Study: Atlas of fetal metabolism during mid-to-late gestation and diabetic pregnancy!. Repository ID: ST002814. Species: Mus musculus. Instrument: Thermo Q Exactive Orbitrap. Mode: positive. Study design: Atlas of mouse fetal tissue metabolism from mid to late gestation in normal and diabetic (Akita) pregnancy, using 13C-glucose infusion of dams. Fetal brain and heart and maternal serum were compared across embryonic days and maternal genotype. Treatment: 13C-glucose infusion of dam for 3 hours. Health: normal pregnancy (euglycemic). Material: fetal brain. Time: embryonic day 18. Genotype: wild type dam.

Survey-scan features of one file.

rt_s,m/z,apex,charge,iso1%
758,180.1016,8.3e3,-,-
758,462.1449,7.5e3,-,-
761,175.0557,1.7e5,1,10
761,175.1263,1.4e5,-,-
761,178.1287,8.8e4,1,21
761,238.1144,6.9e4,-,-
761,212.1051,5.4e4,-,-
761,219.1082,3.8e4,-,-
761,349.2299,1.8e4,-,-
761,221.0168,1.1e4,-,-
761,235.0562,8.6e3,-,-
761,200.1833,7.5e3,-,-
761,392.2867,7.3e3,-,-
761,280.2628,6.8e3,-,-
764,175.1274,1.3e5,-,-
764,219.0825,6.9e4,-,-
764,180.0442,4.9e4,-,-
764,254.0919,2.8e4,-,-
764,176.1841,2.2e4,-,-
764,213.0744,1.8e4,-,-
764,295.0773,1.3e4,-,-
764,330.0723,1.2e4,-,-
764,198.0970,9.2e3,-,-
764,172.1695,8.0e3,-,-
764,202.1068,7.0e3,-,-
764,253.1795,6.7e3,-,-
764,295.1184,6.5e3,-,-
764,201.1234,5.9e3,-,-
768,123.0404,1.6e5,1,13
768,237.0806,3.2e4,-,-
768,179.0903,9.3e3,-,-
768,207.1242,8.3e3,-,-
768,240.1120,8.1e3,-,-
768,198.9430,6.4e3,-,-
768,317.0462,6.1e3,-,-
771,175.1461,1.0e5,-,-
771,146.1650,6.9e4,-,-
771,175.1411,5.8e4,-,-
771,275.0904,2.6e4,-,-
771,220.9249,1.3e4,-,-
771,82.0143,9.5e3,-,-
771,284.9875,7.6e3,-,-
771,176.9614,7.0e3,-,-
771,158.9218,6.3e3,-,-
771,244.0331,6.0e3,-,-
771,196.1177,5.9e3,-,-
771,318.9380,5.4e3,-,-
774,175.1782,7.9e4,-,-
774,218.9839,1.8e4,-,-
774,175.1356,1.7e4,-,-
774,291.0680,1.7e4,-,-
774,242.9990,1.3e4,-,-
774,239.9320,7.8e3,-,-
774,118.0733,7.8e3,-,-
774,396.9137,7.3e3,-,-
774,313.9826,6.6e3,-,-
774,203.2229,6.3e3,-,-
774,155.9816,5.4e3,-,-
774,180.9039,5.0e3,-,-
774,149.0830,5.0e3,-,-
778,203.0064,3.5e4,-,-
778,252.1629,1.7e4,-,-
778,179.0274,1.3e4,-,-
778,177.9934,1.1e4,-,-
778,222.9207,9.0e3,-,-
778,124.0039,7.3e3,-,-
778,189.1230,6.1e3,-,-
778,92.0710,6.0e3,-,-
778,173.1167,6.0e3,-,-
778,400.8863,6.0e3,-,-
778,196.0392,5.5e3,-,-
782,139.0178,1.5e5,-,-
782,122.0064,5.7e4,-,-
782,142.9480,4.8e4,-,-
782,163.0327,2.5e4,-,-
782,223.9540,1.6e4,-,-
782,290.0340,1.1e4,-,-
782,189.0640,8.9e3,-,-
782,154.0861,6.8e3,-,-
782,179.0103,6.7e3,-,-
782,161.9986,6.6e3,-,-
782,260.0101,6.6e3,-,-
782,322.9094,6.4e3,-,-
782,240.1703,5.8e3,-,-
782,138.0661,5.5e3,-,-
785,212.1084,2.0e4,-,-
785,274.0564,1.9e4,-,-
785,201.9726,1.7e4,-,-
785,180.0616,1.6e4,-,-
785,190.1316,1.3e4,-,-
785,312.9996,1.1e4,-,-
785,211.1166,6.6e3,-,-
785,104.0595,6.5e3,-,-
785,267.9761,5.9e3,-,-
785,215.0158,5.8e3,-,-
785,336.9142,5.5e3,-,-
785,332.0532,4.0e3,-,-
788,189.2025,9.6e3,-,-
788,189.1624,8.5e3,-,-
788,144.1130,8.0e3,-,-
788,212.0689,7.0e3,-,-
788,147.1684,5.8e3,-,-
788,221.0882,4.6e3,-,-
792,225.0200,9.0e3,-,-
792,183.1015,6.8e3,-,-
792,181.0308,5.2e3,-,-
792,286.2006,4.9e3,-,-
792,213.1799,4.4e3,-,-
792,161.1283,4.0e3,-,-
795,451.1185,5.3e4,1,36
795,473.1009,2.2e4,-,-
795,330.2014,5.1e3,-,-
799,217.9497,1.4e4,-,-
799,213.1231,4.0e3,-,-
802,212.1749,5.9e4,-,-
802,203.0525,1.3e4,-,-
802,104.0428,8.4e3,-,-
802,201.1122,6.8e3,-,-
802,110.0716,5.9e3,-,-
806,213.0156,4.9e3,-,-
806,274.2732,4.3e3,-,-
806,250.1798,3.7e3,-,-
810,193.0946,5.4e4,1,9
810,261.1204,3.1e4,-,-
810,143.0483,9.0e3,-,-
810,274.9308,7.2e3,-,-
810,117.0912,4.5e3,-,-
810,153.9577,3.8e3,-,-
813,274.1756,4.9e3,-,-
813,152.0704,4.6e3,-,-
817,104.0435,6.9e3,-,-
817,251.0541,4.9e3,-,-
817,392.2865,4.8e3,-,-
817,148.0796,4.6e3,-,-
820,193.0016,4.8e3,-,-
824,277.0944,8.2e3,-,-
827,212.0148,5.3e4,-,-
827,150.0265,3.9e3,-,-
827,220.1772,3.9e3,-,-
831,274.9587,6.7e4,-,-
831,262.8877,6.0e4,-,-
831,279.9142,3.4e4,-,-
831,284.8696,2.7e4,-,-
831,306.8513,9.3e3,-,-
831,366.9098,8.9e3,-,-
831,344.9279,7.8e3,-,-
831,360.9054,7.6e3,-,-
831,320.9277,7.2e3,-,-
831,300.8433,6.5e3,-,-
831,325.8840,5.8e3,-,-
831,278.8613,5.4e3,-,-
831,469.0198,5.3e3,-,-
831,303.9020,4.7e3,-,-
835,212.1771,5.9e4,-,-
835,212.1054,3.6e4,-,-
835,325.8954,7.1e3,-,-
835,151.0864,5.9e3,-,-
838,212.1744,5.1e4,-,-
838,226.1795,5.7e3,-,-
838,232.1175,5.3e3,-,-
838,164.1280,4.5e3,-,-
842,342.2013,5.0e3,-,-
845,337.8982,1.2e5,-,-
845,354.9247,8.9e4,-,-
845,212.0598,4.5e4,-,-
845,342.8537,3.1e4,-,-
845,359.8800,3.1e4,-,-
845,400.8953,1.7e4,-,-
845,405.8494,9.8e3,-,-
845,212.0778,9.0e3,-,-
845,416.8718,6.9e3,-,-
845,104.0594,6.2e3,-,-
845,288.2525,3.8e3,-,-
845,172.1096,3.7e3,-,-
849,141.0508,5.8e4,-,-
849,364.8355,2.4e4,-,-
849,386.8172,7.6e3,-,-
849,190.1437,4.4e3,-,-
849,468.8574,4.4e3,-,-
852,104.0825,6.4e3,-,-
852,380.1905,4.2e3,-,-
860,195.9740,1.0e4,-,-
860,205.0040,3.8e3,-,-
863,212.0146,4.3e4,-,-
863,142.0517,8.3e3,-,-
863,299.3049,4.2e3,-,-
863,200.2009,4.1e3,-,-
863,177.0858,3.4e3,-,-
870,240.9976,8.3e3,-,-
874,156.9904,5.4e3,-,-
874,116.0021,5.3e3,-,-
874,173.1364,4.3e3,-,-
877,171.9927,4.4e3,-,-
881,212.1297,4.8e4,-,-
881,434.8909,1.8e4,-,-
881,497.8870,8.2e3,-,-
881,417.8644,8.1e3,-,-
881,260.9971,6.1e3,-,-
881,280.2627,4.9e3,-,-
881,439.8471,4.7e3,-,-
881,212.9854,4.5e3,-,-
881,375.9245,4.5e3,-,-
881,143.0107,4.1e3,-,-
884,239.9637,1.4e4,-,-
884,157.0283,1.2e4,-,-
884,223.9861,9.3e3,-,-
884,203.9933,5.5e3,-,-
888,403.9369,9.4e3,-,-
888,257.9668,6.7e3,-,-
888,325.9598,6.7e3,-,-
888,454.8685,5.0e3,-,-
888,165.0302,3.9e3,-,-
888,281.9699,3.8e3,-,-
888,308.9989,3.5e3,-,-
888,140.9589,3.3e3,-,-
891,137.9837,4.5e4,-,-
891,280.9832,8.8e3,-,-
891,304.9362,8.1e3,-,-
891,221.0229,6.3e3,-,-
891,294.0246,5.8e3,-,-
891,215.1022,5.6e3,-,-
891,196.1176,4.3e3,-,-
891,328.9775,4.3e3,-,-
895,257.1528,4.7e4,1,10
895,197.0084,2.0e4,-,-
895,140.0210,7.1e3,-,-
895,275.9775,6.2e3,-,-
895,213.1231,3.7e3,-,-
899,212.0614,5.3e4,1,7
899,284.1962,2.2e4,-,-
899,247.9824,1.1e4,-,-
899,118.0726,7.1e3,-,-
899,453.9020,7.0e3,-,-
899,256.9830,6.9e3,-,-
899,171.0884,6.1e3,-,-
899,220.1325,5.3e3,-,-
899,432.8862,5.1e3,-,-
899,198.0075,4.7e3,-,-
899,347.9808,4.2e3,-,-
899,185.1535,3.5e3,-,-
902,259.9622,4.7e3,-,-
902,83.0609,4.0e3,-,-
906,212.0120,6.0e4,-,-
906,156.9904,6.3e3,-,-
906,171.1721,6.3e3,-,-
906,113.0711,4.8e3,-,-
906,223.9797,4.6e3,-,-
906,226.1795,3.9e3,-,-
909,198.0008,2.8e4,-,-
909,346.9810,2.2e4,-,-
909,370.9812,1.1e4,-,-
909,269.0038,8.2e3,-,-
909,240.0476,6.2e3,-,-
909,199.9797,5.9e3,-,-
909,188.9575,5.1e3,-,-
909,352.9365,4.9e3,-,-
909,545.9979,4.9e3,-,-
909,352.9707,4.8e3,-,-
909,270.1805,4.5e3,-,-
909,180.0026,4.5e3,-,-
909,164.1280,4.3e3,-,-
909,194.0979,4.0e3,-,-
913,250.9937,2.5e4,-,-
913,251.9776,1.7e4,-,-
913,173.0168,1.4e4,-,-
913,373.9442,1.0e4,-,-
913,437.9241,8.3e3,-,-
913,462.1451,4.3e3,-,-
913,143.0701,4.0e3,-,-
916,274.9933,2.3e4,-,-
916,375.9365,1.5e4,-,-
916,378.8998,1.4e4,-,-
916,212.0531,1.4e4,-,-
916,174.0008,1.3e4,-,-
916,200.1642,5.1e3,-,-
916,156.0026,4.0e3,-,-
916,129.0910,3.9e3,-,-
920,245.0194,6.1e3,-,-
920,313.9540,5.1e3,-,-
920,100.0397,4.6e3,-,-
920,174.1488,4.1e3,-,-
920,87.0445,4.1e3,-,-
920,246.2425,3.6e3,-,-
923,96.9577,1.4e4,-,-
923,311.9442,6.5e3,-,-
923,400.8834,4.6e3,-,-
927,351.9365,2.6e4,-,-
927,233.9672,1.1e4,-,-
927,300.9224,8.4e3,-,-
927,419.9141,5.9e3,-,-
927,155.9900,4.7e3,-,-
927,144.1382,4.4e3,-,-
930,197.0167,5.8e4,-,-
930,209.0686,3.3e4,-,-
930,297.9595,2.4e4,-,-
930,374.9025,1.9e4,-,-
930,202.0684,1.8e4,-,-
930,277.9569,9.3e3,-,-
930,452.8800,9.0e3,-,-
930,216.0478,6.6e3,-,-
930,437.8984,5.7e3,-,-
930,337.9399,5.7e3,-,-
930,216.1594,4.3e3,-,-
930,226.1073,4.1e3,-,-
930,335.9063,3.5e3,-,-
934,418.8922,2.0e4,-,-
934,123.0072,7.2e3,-,-
934,380.1905,4.5e3,-,-
934,305.9348,3.9e3,-,-
937,212.0151,4.7e4,-,-
937,212.1792,4.1e4,-,-
937,200.2008,4.6e3,-,-
937,206.1388,4.6e3,-,-
937,536.8616,4.0e3,-,-
937,112.0759,3.6e3,-,-
941,273.9594,3.7e4,-,-
941,274.9434,1.2e4,-,-
941,171.1716,5.5e3,-,-
941,190.9571,5.1e3,-,-
941,135.0804,4.0e3,-,-
944,212.1757,5.2e4,-,-
944,212.1114,8.6e3,-,-
944,136.9462,7.4e3,-,-
944,340.0282,6.4e3,-,-
944,335.1569,5.2e3,-,-
944,213.1231,3.8e3,-,-
948,212.0112,4.5e4,-,-
948,219.9825,3.0e4,-,-
948,215.9732,9.5e3,-,-
948,161.9986,8.6e3,-,-
948,356.0050,6.5e3,-,-
948,220.9191,6.4e3,-,-
948,710.2202,5.9e3,-,-
948,144.0428,5.6e3,-,-
948,217.0817,4.7e3,-,-
951,282.2785,1.0e5,1,19
951,199.9958,1.4e4,-,-
951,378.8734,7.0e3,-,-
951,458.8850,6.0e3,-,-
951,251.0541,5.7e3,-,-
955,422.8641,1.0e4,-,-
955,359.9213,8.2e3,-,-
955,384.9044,7.3e3,-,-
955,215.0760,6.8e3,-,-
955,178.9684,6.0e3,-,-
955,222.9459,5.6e3,-,-
955,142.1225,4.3e3,-,-
955,185.1535,4.0e3,-,-
959,120.9724,7.2e4,-,-
959,296.9254,2.4e4,-,-
959,144.0653,1.4e4,-,-
959,260.9116,1.0e4,-,-
959,261.9454,9.4e3,-,-
959,162.0704,8.8e3,-,-
959,196.9666,7.4e3,-,-
959,244.9331,7.3e3,-,-
959,219.9888,6.5e3,-,-
959,438.8393,6.1e3,-,-
959,243.9650,4.9e3,-,-
959,266.9142,4.8e3,-,-
959,458.8458,3.7e3,-,-
962,126.0526,1.8e4,-,-
962,340.9149,1.8e4,-,-
962,242.9099,8.1e3,-,-
962,284.8665,6.4e3,-,-
962,178.9028,6.2e3,-,-
962,447.3456,4.2e3,-,-
962,189.1230,3.8e3,-,-
965,218.8952,1.3e4,-,-
965,244.9020,7.2e3,-,-
965,153.1272,5.6e3,-,-
965,140.9589,5.1e3,-,-
965,160.9011,4.9e3,-,-
965,220.1772,3.8e3,-,-
969,162.9288,5.0e4,-,-
969,195.9825,2.3e4,-,-
969,136.9497,2.2e4,-,-
969,202.9179,9.9e3,-,-
969,122.9699,8.9e3,-,-
969,198.9616,8.6e3,-,-
969,121.9731,8.2e3,-,-
969,306.9277,7.7e3,-,-
969,180.9038,5.3e3,-,-
969,164.9204,4.1e3,-,-
973,203.9555,4.2e4,-,-
973,212.0145,4.0e4,-,-
973,212.0628,3.6e4,-,-
973,256.0584,3.3e4,-,-
973,362.8968,1.5e4,-,-
973,406.8866,1.4e4,-,-
973,166.9747,1.1e4,-,-
973,524.8563,7.1e3,-,-
973,212.1185,6.3e3,-,-
973,102.0132,5.2e3,-,-
973,173.1363,5.1e3,-,-
973,240.9184,5.1e3,-,-
973,112.0507,4.9e3,-,-
973,326.8830,4.6e3,-,-
973,224.9408,4.6e3,-,-
973,328.8834,4.5e3,-,-
